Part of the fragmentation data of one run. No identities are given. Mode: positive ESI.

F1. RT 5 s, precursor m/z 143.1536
101.1040: 10000
59.0601: 5978
84.0775: 5244
102.0867: 2068
83.0437: 1356
101.0324: 1347
125.0998: 1082
101.0057: 524
82.9955: 474
60.0427: 375
101.0670: 374

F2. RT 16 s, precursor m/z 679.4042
133.0797: 10000
674.8767: 7383
675.1196: 6998
177.1042: 5982
675.3661: 5594
676.1684: 5576
670.8629: 4923
89.0567: 4428
675.7740: 3781
415.2343: 3740
283.1624: 3324
670.6191: 3134
371.2095: 2865
672.7574: 2775
459.2617: 2479
327.1885: 2222
671.1027: 2178
673.7039: 2088
666.3654: 2012
666.8541: 1994
520.3122: 1917
591.3322: 1913

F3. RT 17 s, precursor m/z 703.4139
703.4170: 10000
700.2082: 9253
133.0853: 5689
696.8046: 4685
177.1102: 4243
693.3917: 3960
89.0609: 3817
700.4070: 3739
689.9906: 2736
415.2541: 2268
697.0004: 2260
503.3068: 1993
699.1515: 1938
327.1971: 1865
701.3580: 1724
459.2812: 1711
371.2276: 1670
699.8117: 1634
694.6407: 1614
690.6443: 1552
463.2476: 1500
416.2692: 1434

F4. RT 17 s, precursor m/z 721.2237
718.0161: 10000
133.0857: 9373
721.2217: 8734
716.9097: 8088
712.6534: 7135
717.1635: 6646
712.9041: 5229
717.8220: 5182
89.0604: 4950
177.1118: 4592
708.4009: 4423
714.6119: 4232
711.2090: 3545
708.6449: 3058
371.2241: 2437
714.4139: 2343
415.2505: 2298
711.0073: 2049
707.8057: 1912
283.1778: 1904
327.2011: 1882
503.3076: 1608

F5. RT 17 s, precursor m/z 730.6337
724.7450: 10000
133.0857: 9438
730.6354: 8821
727.0236: 8768
725.0750: 7509
723.6172: 6161
727.2231: 5634
719.0679: 5348
177.1120: 4580
89.0609: 4246
720.2180: 3850
720.4132: 3002
723.8181: 2993
727.4255: 2980
719.4149: 2875
713.3928: 2842
713.7253: 2761
724.0238: 2607
327.2018: 2196
371.2309: 1964
725.4227: 1824
716.8102: 1634

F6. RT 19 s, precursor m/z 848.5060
848.5124: 10000
840.0002: 5518
831.4861: 1256
133.0861: 968
177.1120: 660
371.2285: 345
415.2540: 335
459.2788: 335
89.0610: 323
327.2017: 302
547.3292: 277
503.3055: 264
845.8036: 248
840.5024: 245
419.2269: 243
221.1380: 228
507.2799: 226
283.1748: 224
463.2559: 221
520.3325: 203
608.3849: 199
564.3599: 192

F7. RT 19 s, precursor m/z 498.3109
486.9404: 10000
481.2646: 7017
133.0804: 6934
89.0573: 4756
177.1043: 3555
492.9500: 3284
487.2737: 2849
459.2596: 2798
415.2363: 2517
371.2117: 2267
283.1631: 1875
327.1874: 1827
239.1396: 1724
195.1141: 1415
221.1290: 1070
87.0416: 957
331.1617: 901
287.1368: 876
375.1854: 800
463.2364: 671
243.1121: 649
155.0636: 640

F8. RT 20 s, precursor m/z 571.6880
571.6869: 10000
566.0116: 9238
560.3367: 6948
133.0862: 6069
566.3464: 4934
560.6705: 3884
89.0610: 3552
177.1123: 3330
554.6608: 2717
459.2806: 1971
415.2543: 1921
371.2290: 1755
503.3077: 1697
327.2018: 1677
283.1748: 1366
547.3318: 1168
554.9946: 1155
239.1483: 1139
221.1373: 1088
87.0453: 862
520.3360: 793
564.3586: 698

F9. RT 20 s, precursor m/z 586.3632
586.3621: 10000
580.6870: 7407
575.0109: 4980
133.0861: 4343
581.0213: 3523
89.0609: 2722
575.3450: 2310
177.1121: 2230
569.3347: 1788
371.2270: 1357
415.2553: 1232
459.2814: 1223
503.3059: 1157
327.2017: 1055
283.1755: 989
547.3327: 809
239.1486: 742
569.6682: 687
221.1391: 654
87.0449: 556
564.3580: 542
463.2532: 489

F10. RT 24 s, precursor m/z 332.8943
136.9404: 10000
234.9174: 8052
332.8939: 3020

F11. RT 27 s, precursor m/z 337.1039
337.1036: 10000
268.0013: 391
292.8808: 312
277.0680: 303
176.8786: 303
112.8939: 278
178.8679: 213
138.9373: 201
236.1256: 175
320.1585: 163
279.0416: 152
249.1197: 144
238.1709: 140
59.0605: 140
138.9456: 134
217.1154: 134
136.9384: 133
96.9235: 123
319.2260: 122
284.0338: 115
277.0334: 114
277.1227: 114

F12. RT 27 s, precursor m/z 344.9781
301.0197: 10000
262.9810: 9386
136.9765: 5157
257.0336: 4367
300.9800: 3966
328.0849: 3827
242.0066: 3527
213.0447: 2424
104.9926: 2226
180.9664: 1801
198.0178: 1661
285.0785: 1488
328.0034: 1242
329.1918: 1184
170.0230: 1101
247.0529: 923
225.0073: 881
155.9827: 839
199.9760: 818
185.0132: 710
120.9266: 538
271.0938: 538

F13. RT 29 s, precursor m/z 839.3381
453.1658: 10000
425.1351: 5356
839.3371: 1192

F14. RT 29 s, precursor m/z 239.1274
163.0768: 10000
105.0350: 5215
77.0396: 1047
59.0529: 888
197.0968: 718
221.1194: 709
117.0923: 672
221.1521: 617
197.0879: 559
155.0500: 496
127.0505: 488
180.9828: 428
155.0864: 414
154.0938: 346
123.0747: 320

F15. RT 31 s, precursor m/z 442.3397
425.3101: 10000
442.3392: 8145
175.1331: 1021
117.0918: 1000
59.0518: 782
233.1771: 612
251.1811: 312

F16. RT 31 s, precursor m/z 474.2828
474.2785: 10000
88.1133: 3000
415.2123: 1217
59.0629: 1013
119.0855: 667
457.3311: 366
135.0802: 169
439.3216: 167
60.0654: 150
60.0830: 129
281.1381: 120
472.7768: 115

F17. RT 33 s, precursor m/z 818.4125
415.2121: 10000
432.2388: 5151
818.4128: 3167
387.1810: 2883
404.2070: 1720
119.0856: 1154
281.1386: 676
135.0800: 319

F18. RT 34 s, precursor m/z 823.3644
437.1936: 10000
823.3665: 3184
409.1619: 2598

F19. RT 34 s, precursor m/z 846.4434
415.2101: 10000
432.2367: 4917
846.4395: 1877
119.0852: 1393
281.1382: 1259
135.0801: 568
397.2003: 407
295.1175: 385

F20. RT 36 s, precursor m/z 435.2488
418.2194: 10000
119.0857: 2566
435.2468: 2356
120.0891: 2245
135.0798: 928
136.0845: 869
121.0921: 641
229.0027: 457
353.0766: 450
284.1474: 427
417.2196: 409
283.1415: 381
137.0863: 352

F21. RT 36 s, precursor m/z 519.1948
437.1931: 10000
519.1942: 1792
459.1742: 385

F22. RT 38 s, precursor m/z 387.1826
331.1302: 10000
105.0705: 3672
175.0149: 3578
275.0684: 954
121.0649: 702
231.0782: 537
267.1227: 339

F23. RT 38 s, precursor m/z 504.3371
88.1126: 10000
89.1159: 3452
415.2102: 783
487.2349: 661
119.0844: 532
90.1189: 459
383.9686: 306
443.9861: 303

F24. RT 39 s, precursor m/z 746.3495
415.2119: 10000
432.2386: 4897
119.0852: 1221
746.3539: 638
281.1381: 565
135.0803: 309

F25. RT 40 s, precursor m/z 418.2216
418.2201: 10000
119.0853: 5088
120.0892: 4875
121.0926: 1532
135.0806: 564
136.0821: 489
133.0661: 378
267.1231: 284
401.1839: 284
283.1454: 265
400.2057: 260
137.0857: 258
122.0942: 254
108.0909: 215
107.0847: 175
134.0663: 175
91.0524: 166
284.1400: 158

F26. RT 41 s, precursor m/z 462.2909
417.2176: 10000
119.0863: 4288
120.0895: 2852
416.2126: 1606
283.1437: 938
135.0808: 924
445.2133: 778
136.0826: 731
282.1409: 635
121.0927: 618
399.2020: 301

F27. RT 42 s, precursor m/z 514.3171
514.3156: 10000
100.1136: 3235
415.2116: 3159
119.0862: 1722
281.1396: 367
135.0802: 350
83.0868: 318
454.1652: 209
512.6848: 120
55.0564: 112
295.1177: 108

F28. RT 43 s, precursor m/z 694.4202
694.4198: 10000
685.9089: 2368
677.3860: 975
453.1694: 582
579.5302: 505
454.1710: 381
279.0912: 342
437.1864: 329
438.1974: 322
634.1798: 318
133.0875: 316
634.1456: 293
89.0619: 257
415.2065: 249
280.1617: 245
552.1257: 188
280.1033: 178
283.1738: 164
579.5558: 162
177.1119: 160
415.2238: 158
221.1388: 156

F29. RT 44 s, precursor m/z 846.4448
415.2106: 10000
432.2373: 3325
846.4399: 1450
119.0860: 1094
281.1387: 873
135.0809: 359

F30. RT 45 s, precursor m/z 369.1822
313.1187: 10000
369.1824: 7090
257.0562: 1128
83.0508: 959
175.0159: 614
227.0456: 303

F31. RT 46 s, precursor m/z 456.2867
456.2881: 10000
88.1134: 6450
439.3267: 2109
327.2007: 516
421.3271: 359
403.3172: 358
133.0854: 295

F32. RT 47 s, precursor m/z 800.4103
415.2122: 10000
369.1826: 5518
800.4157: 3923
432.2394: 2781
386.2106: 2776
313.1195: 1240
119.0859: 901
281.1385: 616

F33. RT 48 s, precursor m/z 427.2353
427.2356: 10000
59.0628: 2347
410.3212: 395
374.2718: 312
356.2721: 299
344.9838: 295
262.9843: 271
284.1830: 253
307.1758: 178
323.0229: 161
412.2484: 133
133.0647: 133
89.0611: 128
410.2986: 88
390.9813: 86
410.1850: 74
410.2108: 74

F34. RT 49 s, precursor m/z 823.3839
437.1930: 10000
823.3748: 7793
409.1692: 4431
455.1672: 2295
453.1672: 2041
454.1700: 1190
438.1962: 1087
408.1877: 822
439.1948: 673
407.1799: 582

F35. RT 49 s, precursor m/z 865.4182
451.2085: 10000
865.4055: 5659
453.1667: 3130
437.1948: 2583
451.1553: 1963

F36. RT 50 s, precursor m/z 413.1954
413.1999: 10000
133.0653: 7827
279.1242: 5078
353.0325: 2035
396.3094: 1042
350.2990: 627
263.1352: 544
135.0778: 487
105.0743: 423
395.2760: 417
353.2162: 394
83.0540: 363
111.0451: 353
119.0866: 320
335.1862: 307
395.3083: 250
378.2163: 244
88.1112: 236

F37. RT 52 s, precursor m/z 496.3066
496.3052: 10000
100.1136: 1459
437.1988: 357
438.1975: 356
397.2054: 334
436.1635: 247
119.0870: 218
479.3609: 213
263.1258: 195
283.1783: 186
83.0871: 145
425.3351: 123
443.3521: 100
197.1897: 95
479.3932: 70
479.3384: 58
184.0701: 57

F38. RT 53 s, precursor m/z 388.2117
388.2123: 10000
371.1956: 8325
315.1340: 5029
175.0150: 1365
371.3148: 1136
163.0769: 848
328.2225: 848
185.1349: 748
157.1038: 577
159.1113: 555
133.0651: 432
221.1526: 350
129.0498: 342
203.1428: 319
259.0726: 313
241.1825: 286
185.0971: 279
147.0647: 261

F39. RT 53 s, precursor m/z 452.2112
435.1775: 10000
452.2126: 7109
119.0858: 4189
399.3198: 1313
239.1482: 1305
417.3366: 1066
407.1551: 991
395.0967: 990
434.1599: 988
392.1698: 939
388.1917: 934
435.3428: 891
434.2787: 889
197.1898: 814
396.1014: 755
135.0823: 709
175.0126: 659
351.0954: 603
332.1348: 599
133.0854: 598
435.3865: 594
381.3242: 556

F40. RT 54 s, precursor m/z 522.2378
449.1503: 10000
393.0865: 3958
522.2417: 2349
505.2168: 1294
337.0240: 1025
260.9920: 611

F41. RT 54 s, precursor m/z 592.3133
592.3157: 10000
88.1134: 2052
512.4113: 622
451.1583: 391
437.1905: 285
495.3794: 226
560.3637: 210
178.1230: 161
575.3270: 122
495.4579: 113
366.1338: 97
365.1244: 97
100.1147: 95
575.2484: 91
574.3676: 91
560.4089: 90
493.2148: 85
267.1409: 83
471.9777: 83
466.2032: 82
194.1154: 71

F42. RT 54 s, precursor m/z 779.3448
437.1930: 10000
365.1371: 6963
779.3395: 2593
381.1098: 368

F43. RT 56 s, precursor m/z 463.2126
463.2136: 10000
381.1080: 2106
403.1362: 1533
365.1302: 1447
59.0627: 1427
446.2380: 582
418.2199: 516
245.1463: 359
119.0852: 283
422.1784: 259
180.9800: 247
241.2304: 143
404.2624: 138
403.2159: 138
306.9274: 121
240.2329: 107
222.9642: 103
445.3035: 97
257.0346: 74

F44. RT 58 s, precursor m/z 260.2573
260.2598: 10000
98.9766: 4692
212.2374: 2607
140.0021: 1982
159.0325: 1587
158.9967: 839
200.0602: 756
242.2468: 335
58.0677: 302
243.1410: 239
88.0770: 221
219.0628: 219
95.0859: 169
200.0217: 152
219.0928: 144

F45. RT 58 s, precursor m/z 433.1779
416.2158: 10000
119.0859: 3562
120.0895: 1549
433.1729: 1482
135.0801: 1262
282.1416: 818
281.1382: 581
136.0832: 440
133.0664: 332
415.2124: 330

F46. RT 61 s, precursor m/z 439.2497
439.2492: 10000
119.0862: 9741
261.1121: 3983
368.2934: 1701
88.1136: 1411
386.3114: 1382
301.2350: 1316
422.3339: 1314
300.2384: 1163
305.1736: 1061
214.9506: 984
379.1867: 933
89.1186: 927
350.2971: 777
379.1290: 747
258.9501: 720
111.0442: 707
424.2796: 659
133.0641: 606
240.1529: 594
151.0770: 471
277.1004: 426

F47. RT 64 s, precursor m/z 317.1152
317.1150: 10000
282.2525: 1934
300.2635: 1134
256.9642: 1025
264.2396: 516
196.9172: 244
236.2442: 193
196.9510: 172
95.0877: 150
81.0714: 138
246.2265: 137
257.0007: 134
254.2541: 114
98.9748: 106
156.1139: 105
140.1590: 77
274.2744: 77
271.1999: 77
281.2453: 70
155.1128: 70
55.0573: 69
300.1468: 64

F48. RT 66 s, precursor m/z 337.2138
337.2117: 10000
59.0623: 7222
133.0644: 1041
187.1125: 536
252.1332: 403
159.1158: 397
216.9467: 352
319.2437: 303
279.0931: 265
119.0901: 254
201.0418: 240

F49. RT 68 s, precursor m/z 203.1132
82.9985: 10000
101.0083: 7783
143.0542: 7627
203.1112: 4673
143.0202: 2421
144.1061: 607

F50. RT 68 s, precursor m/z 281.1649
151.0274: 10000
150.0264: 7637
149.0229: 5522
281.1652: 4111
207.0914: 1614
57.0728: 622
263.2368: 600
121.0290: 539
161.0365: 534
98.9744: 475
245.2232: 442
122.0302: 438
225.1033: 408
206.0867: 405
123.0333: 367

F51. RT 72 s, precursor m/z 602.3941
544.3398: 10000
602.3919: 1523
184.0731: 1426
526.3302: 561

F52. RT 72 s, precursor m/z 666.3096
666.3069: 10000
606.2853: 2700
550.2552: 990
367.1948: 894
520.3363: 582
184.0728: 447
501.1741: 347
604.2676: 295
622.2987: 200
423.2173: 195
282.0375: 168
568.3313: 143
503.2004: 135
487.1843: 132
104.1078: 126
563.2104: 119
547.2222: 117
296.0610: 103
649.3077: 102
519.1781: 91
503.1776: 90
491.1879: 89

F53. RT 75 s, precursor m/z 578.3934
520.3404: 10000
578.3917: 1427
184.0735: 1322
502.3283: 647

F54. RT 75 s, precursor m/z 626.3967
568.3398: 10000
626.3928: 1212
184.0730: 894
550.3315: 545

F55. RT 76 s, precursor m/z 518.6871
459.2521: 10000
501.2924: 5626
313.2700: 5436
184.0823: 3979
119.0900: 2742
88.1124: 1835
146.9789: 1354
145.1044: 1346
427.1972: 1154
104.1090: 855

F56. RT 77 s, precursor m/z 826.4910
826.4932: 10000
566.3212: 7065
542.3214: 6055
567.3242: 3826
543.3316: 1830
507.2472: 1691
483.2460: 1298
531.2437: 830
544.3412: 738
817.9813: 648
508.2492: 631
590.3267: 616
766.3125: 591
104.1069: 536
520.3439: 487
590.2952: 389
818.0464: 343
795.4774: 301
766.2530: 295
619.1840: 266
184.0746: 253
133.0838: 231

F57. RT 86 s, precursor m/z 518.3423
459.2495: 10000
313.2751: 2745
146.9822: 1793
104.1078: 560

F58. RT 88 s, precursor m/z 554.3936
496.3392: 10000
184.0733: 2084
554.3934: 1342
478.3282: 795

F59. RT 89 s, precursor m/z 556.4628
371.2282: 10000
498.3462: 2546
133.0864: 2443
539.4162: 1649
177.1123: 1491
89.0612: 1147
327.2021: 431
497.3448: 411
221.1387: 409
283.1759: 393
184.0731: 318

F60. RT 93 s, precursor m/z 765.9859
518.3210: 10000
459.2468: 2374
765.9829: 2209

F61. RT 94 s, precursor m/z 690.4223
690.4230: 10000
526.3050: 8759
518.3192: 4371
104.1078: 1447
459.2439: 1225
577.1587: 1185
505.3135: 1096
534.2739: 641
504.3049: 598
496.3360: 587
503.3036: 579
262.0793: 567
203.0143: 551
526.7975: 425
133.0833: 385
496.7643: 375
688.2075: 353
673.5184: 349
177.1131: 336
673.4936: 335
534.2958: 324
504.3275: 302

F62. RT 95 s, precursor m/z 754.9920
518.3199: 10000
496.3411: 6812
754.9905: 5557
459.2491: 1868
184.0733: 718
478.3298: 652
104.1090: 380

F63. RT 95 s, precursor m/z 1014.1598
518.3214: 10000
1014.1540: 9380
459.2485: 2847
519.3259: 2265
460.2535: 396

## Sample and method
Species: Rattus norvegicus
Treatment: untrained control
Material: plasma
Strain: low capacity runner (LCR)
Method: RP LC-QTOF
Sex: Male
Time: 4 week of age
Project: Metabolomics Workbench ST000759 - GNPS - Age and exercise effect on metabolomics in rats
